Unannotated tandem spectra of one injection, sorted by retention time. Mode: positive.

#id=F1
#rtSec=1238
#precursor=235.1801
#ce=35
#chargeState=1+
m/z;RelativeIntensity
86.0391;100
87.1252;5
END

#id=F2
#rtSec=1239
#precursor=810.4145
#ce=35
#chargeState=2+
m/z;RelativeIntensity
308.1588;4
456.2188;4
538.1545;3
666.1249;26
679.7631;53
680.5135;50
722.6114;22
723.4791;4
727.5986;5
728.3240;4
736.3325;100
737.0639;84
788.0898;25
789.0436;3
792.6777;4
793.5505;14
994.2746;7
995.2792;3
1065.4237;15
1066.5220;8
1164.4939;32
1165.5477;20
1166.6184;5
1221.4430;13
1222.5266;10
END

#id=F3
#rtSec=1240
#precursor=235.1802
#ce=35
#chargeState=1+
m/z;RelativeIntensity
86.0449;100
87.0198;6
END

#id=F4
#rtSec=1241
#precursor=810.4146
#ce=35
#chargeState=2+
m/z;RelativeIntensity
665.9665;16
679.9211;56
722.2771;10
722.9639;4
727.6864;5
736.4371;100
787.9594;17
793.0452;7
801.6971;7
994.3511;6
1065.4021;10
1164.5098;24
1165.4933;7
1221.4705;10
1222.4169;3
END

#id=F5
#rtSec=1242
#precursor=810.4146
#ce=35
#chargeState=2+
m/z;RelativeIntensity
666.1249;13
679.7905;27
680.5235;30
722.3407;9
723.0671;7
728.1569;4
736.5579;100
737.4025;15
788.1080;15
788.9653;3
793.3788;6
994.4057;4
1065.4318;9
1066.3851;4
1164.4442;20
1165.5878;11
1221.4301;10
1222.5240;7
END

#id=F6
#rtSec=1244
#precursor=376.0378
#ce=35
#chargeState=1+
m/z;RelativeIntensity
307.9102;100
308.9301;4
END

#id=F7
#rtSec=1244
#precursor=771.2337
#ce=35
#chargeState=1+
m/z;RelativeIntensity
317.0994;100
463.1550;5
478.8712;16
624.1379;4
624.8240;27
END

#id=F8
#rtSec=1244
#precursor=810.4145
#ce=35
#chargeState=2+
m/z;RelativeIntensity
666.0131;13
679.9300;47
722.5416;13
736.4592;100
787.9020;16
793.2370;7
801.6496;8
994.4297;4
1065.3518;10
1164.4834;23
1165.4896;6
1221.4551;11
1222.6678;3
END

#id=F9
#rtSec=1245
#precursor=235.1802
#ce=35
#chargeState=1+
m/z;RelativeIntensity
86.0248;100
87.1078;5
END

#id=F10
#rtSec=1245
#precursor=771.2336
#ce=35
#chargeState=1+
m/z;RelativeIntensity
317.1002;100
462.9576;7
478.8420;15
624.2411;7
624.8848;22
END

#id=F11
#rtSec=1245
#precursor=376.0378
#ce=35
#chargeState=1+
m/z;RelativeIntensity
307.9585;100
308.9214;7
END

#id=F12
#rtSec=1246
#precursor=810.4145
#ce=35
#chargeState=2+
m/z;RelativeIntensity
665.8438;11
666.6085;5
680.0179;57
680.9954;8
722.3764;8
723.1650;8
727.6827;5
736.5457;100
737.4333;15
787.9147;9
788.6860;9
793.1077;6
793.9827;4
994.3667;4
1065.4702;7
1066.5225;3
1164.5367;22
1165.5259;12
1221.4288;8
1222.4795;5
END

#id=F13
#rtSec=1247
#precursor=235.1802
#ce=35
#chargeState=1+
m/z;RelativeIntensity
86.0710;100
87.1299;5
END

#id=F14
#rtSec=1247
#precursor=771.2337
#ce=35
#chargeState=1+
m/z;RelativeIntensity
317.0875;100
463.0206;7
478.3294;3
479.0362;12
624.7689;30
END

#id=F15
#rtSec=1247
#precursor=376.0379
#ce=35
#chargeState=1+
m/z;RelativeIntensity
307.9500;100
309.0001;7
END

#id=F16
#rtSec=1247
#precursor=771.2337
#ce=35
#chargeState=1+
m/z;RelativeIntensity
317.1226;100
318.1089;4
463.0018;7
478.8274;16
624.1606;4
624.8076;32
END

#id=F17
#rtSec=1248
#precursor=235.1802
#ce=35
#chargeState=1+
m/z;RelativeIntensity
86.0386;100
87.0615;6
END

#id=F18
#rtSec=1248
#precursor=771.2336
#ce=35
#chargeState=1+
m/z;RelativeIntensity
317.1358;100
462.9581;7
478.4115;4
479.1049;11
624.0546;3
624.7914;27
END

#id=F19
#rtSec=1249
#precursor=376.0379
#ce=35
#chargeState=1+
m/z;RelativeIntensity
307.9587;100
309.0696;4
END

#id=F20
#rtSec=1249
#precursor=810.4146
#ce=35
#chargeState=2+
m/z;RelativeIntensity
666.0546;14
679.9309;53
722.5384;13
736.4734;100
788.0234;16
793.1207;8
801.6590;6
994.3340;6
1065.4398;10
1164.4829;25
1165.5974;6
1221.4761;11
1222.5967;3
END

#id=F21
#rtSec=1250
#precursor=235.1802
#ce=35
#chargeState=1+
m/z;RelativeIntensity
86.0473;100
87.0324;5
END

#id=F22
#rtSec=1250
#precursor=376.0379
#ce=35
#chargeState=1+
m/z;RelativeIntensity
307.9218;100
308.9553;3
END

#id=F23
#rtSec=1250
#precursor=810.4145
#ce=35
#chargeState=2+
m/z;RelativeIntensity
308.1875;3
665.9592;10
666.6104;7
680.0574;53
680.8814;7
722.5723;13
727.9627;4
736.5356;100
737.4660;15
788.0812;16
793.1754;6
793.9579;4
994.3660;5
1065.5085;8
1066.4501;4
1164.5220;22
1165.4828;10
1166.4545;4
1221.4855;8
1222.5323;6
END

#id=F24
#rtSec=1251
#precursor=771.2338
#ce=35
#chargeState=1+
m/z;RelativeIntensity
271.1560;8
293.9917;7
317.1425;59
369.1614;8
381.3474;6
424.3484;7
425.2224;5
427.0505;10
452.2575;10
453.4634;11
461.0593;6
462.9454;12
479.2979;8
511.0212;17
527.1796;11
570.8557;6
572.2278;7
576.2446;10
588.1880;11
607.4714;5
624.6981;13
632.1274;10
632.7623;15
640.1437;12
649.1554;10
655.3828;6
659.5358;8
672.3489;6
695.2325;27
708.0577;11
721.2894;24
730.2481;11
739.2260;100
753.3607;50
754.1277;13
761.5698;5
END

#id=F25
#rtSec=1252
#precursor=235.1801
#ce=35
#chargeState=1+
m/z;RelativeIntensity
86.0482;100
87.0532;5
END

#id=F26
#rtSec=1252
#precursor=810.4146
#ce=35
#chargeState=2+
m/z;RelativeIntensity
665.9688;10
666.5947;7
679.8231;35
680.5418;24
722.6599;13
727.7763;4
736.5865;100
737.4721;11
788.0715;16
793.5434;6
994.4734;4
1065.3790;8
1066.4893;4
1164.5471;17
1165.4854;12
1166.6022;3
1221.5190;9
1222.4961;6
END

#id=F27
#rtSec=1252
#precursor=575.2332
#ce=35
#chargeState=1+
m/z;RelativeIntensity
173.0892;6
177.2047;4
187.1906;13
191.1361;6
205.1545;22
209.1604;9
215.0782;26
233.0193;43
251.1305;32
268.9798;7
299.1155;3
323.1981;3
341.1344;6
359.0693;5
377.0524;7
395.2163;7
413.0245;100
END

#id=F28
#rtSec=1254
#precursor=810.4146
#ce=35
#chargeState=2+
m/z;RelativeIntensity
308.2194;4
665.8168;9
666.6274;11
680.0340;60
681.0028;7
722.3392;9
723.1304;8
727.7391;6
735.9656;5
736.6083;100
737.4063;15
787.7812;8
788.6987;10
793.1121;7
794.2114;4
994.4204;5
1065.4166;9
1066.4502;6
1164.4341;22
1165.4977;12
1166.5306;4
1221.5432;9
1222.5192;5
END

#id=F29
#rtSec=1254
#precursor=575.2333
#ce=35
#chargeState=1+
m/z;RelativeIntensity
173.0166;7
187.1837;12
191.1639;6
205.0461;24
209.0272;7
215.0607;28
233.0201;44
251.0368;29
269.1810;4
341.0688;5
359.0190;5
376.9931;7
395.1638;8
412.9931;100
END

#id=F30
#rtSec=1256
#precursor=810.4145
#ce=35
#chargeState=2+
m/z;RelativeIntensity
665.8719;8
666.5931;8
680.0683;49
681.0850;7
722.3239;8
722.9355;5
728.0742;4
736.5469;100
737.4326;13
788.0500;16
792.8343;3
793.6870;7
994.4146;5
1065.4265;8
1066.4441;3
1164.5214;18
1165.4751;11
1166.4998;3
1221.5387;7
1222.4999;6
END

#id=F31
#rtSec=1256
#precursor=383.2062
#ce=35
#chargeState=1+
m/z;RelativeIntensity
311.0872;5
329.0443;7
337.2028;4
347.2475;24
365.0368;100
END

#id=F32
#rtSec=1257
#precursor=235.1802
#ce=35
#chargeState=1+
m/z;RelativeIntensity
85.9887;100
87.0552;5
END

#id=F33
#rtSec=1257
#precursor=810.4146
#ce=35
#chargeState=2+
m/z;RelativeIntensity
308.1918;5
456.2933;3
538.1603;3
665.9145;13
666.5216;14
679.7519;49
680.5517;44
722.4142;13
723.0367;13
727.7408;7
728.4529;3
736.3629;100
737.0236;74
788.0567;21
788.8367;8
793.1021;9
793.8433;5
994.4036;6
995.3691;3
1065.4485;14
1066.5164;9
1164.5104;32
1165.5048;15
1166.4762;4
1221.5103;12
1222.5166;7
1223.4329;4
END

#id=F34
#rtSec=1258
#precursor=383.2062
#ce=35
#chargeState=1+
m/z;RelativeIntensity
311.1084;4
329.0426;7
337.2013;4
347.0515;26
365.0632;100
END

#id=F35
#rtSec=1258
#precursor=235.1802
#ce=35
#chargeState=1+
m/z;RelativeIntensity
86.0440;100
87.1457;5
END

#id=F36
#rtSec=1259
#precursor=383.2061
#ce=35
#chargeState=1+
m/z;RelativeIntensity
311.2265;4
313.8859;4
329.2261;7
337.1089;3
347.0798;27
365.0185;100
END

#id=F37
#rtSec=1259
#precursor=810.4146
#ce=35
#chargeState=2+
m/z;RelativeIntensity
308.2406;3
665.9989;16
679.7871;42
680.4275;11
722.4203;10
736.4503;100
787.9864;19
792.8209;6
793.5383;4
802.0118;4
994.3715;5
1065.4006;12
1164.4255;25
1165.4613;8
1221.4761;11
1222.6132;4
END

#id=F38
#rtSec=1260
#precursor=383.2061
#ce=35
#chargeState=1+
m/z;RelativeIntensity
311.1074;5
313.9065;4
329.2166;7
337.1646;4
347.0610;29
365.0454;100
END

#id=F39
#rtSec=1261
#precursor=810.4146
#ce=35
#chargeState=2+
m/z;RelativeIntensity
665.9825;15
679.9106;58
722.5525;15
727.7016;6
736.4193;100
787.9433;22
792.8195;5
793.5338;5
801.5826;7
994.3438;5
1065.4381;12
1164.5081;26
1165.5675;7
1221.5129;12
1222.6394;3
END

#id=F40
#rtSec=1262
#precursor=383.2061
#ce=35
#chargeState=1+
m/z;RelativeIntensity
311.0955;4
314.0194;3
329.0043;8
337.1740;3
347.1079;28
365.0401;100
END

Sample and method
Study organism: Cucurbita maxima
Instrument: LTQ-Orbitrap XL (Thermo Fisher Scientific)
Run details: isolate: KDRI2022_SE67_CM0001; tissue: fruit; treatment: boiled; organism: Cucurbita maxima
Dataset: LC-MS analysis of boiled squash
